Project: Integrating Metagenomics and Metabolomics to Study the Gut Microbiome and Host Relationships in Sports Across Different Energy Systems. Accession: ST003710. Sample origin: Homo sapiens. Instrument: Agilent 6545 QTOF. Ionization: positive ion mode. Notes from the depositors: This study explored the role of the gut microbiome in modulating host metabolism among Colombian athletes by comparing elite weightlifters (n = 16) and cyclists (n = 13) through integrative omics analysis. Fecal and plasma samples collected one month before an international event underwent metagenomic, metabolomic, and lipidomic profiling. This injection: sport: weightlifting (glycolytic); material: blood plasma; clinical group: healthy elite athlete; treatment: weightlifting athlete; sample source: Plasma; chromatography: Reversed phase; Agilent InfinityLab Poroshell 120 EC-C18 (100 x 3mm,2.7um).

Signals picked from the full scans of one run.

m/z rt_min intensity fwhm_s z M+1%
585.374 10.71 1.4e3 26 - -
494.367 10.72 5.3e3 9 - -
544.340 10.72 1.6e3 6 - -
296.295 10.77 5.6e3 3 1 19
412.320 10.77 2.7e3 4 - -
758.621 10.77 1.5e3 9 - -
418.307 10.79 5.0e3 4 1 19
579.293 10.84 6.3e3 6 1 37
269.117 10.86 3.9e3 4 - -
295.227 10.86 3.6e3 5 - -
409.221 10.86 1.2e3 7 - -
385.274 10.87 3.9e3 4 1 25
277.217 10.87 1.5e3 5 - -
585.342 10.87 1.1e3 6 - -
502.328 10.89 6.5e3 5 1 31
609.229 10.89 5.9e3 4 1 55
687.243 10.89 3.0e3 5 1 43
642.247 10.89 2.9e3 5 - -
630.297 10.89 2.8e3 4 - -
546.796 10.89 2.7e3 3 1 45
200.201 10.89 2.4e3 5 - -
242.285 10.89 2.2e3 3 - -
612.234 10.89 2.0e3 4 - -
399.331 10.89 1.4e3 9 - -
615.263 10.89 1.2e3 6 - -
658.222 10.89 1.1e3 4 - -
1063.634 10.91 7.4e3 4 - -
1061.655 10.91 6.4e3 4 - -
483.249 10.91 4.3e3 4 - -
829.319 10.91 4.0e3 4 1 23
1092.586 10.91 3.9e3 3 1 75
574.259 10.91 3.7e3 4 1 43
224.128 10.91 3.5e3 87 - -
804.553 10.91 2.9e3 9 - -
640.287 10.91 2.8e3 4 - -
658.292 10.91 2.8e3 4 1 40
625.245 10.91 2.4e3 4 - -
622.265 10.91 2.4e3 4 - -
677.216 10.91 2.0e3 5 1 30
258.110 10.91 2.0e3 4 - -
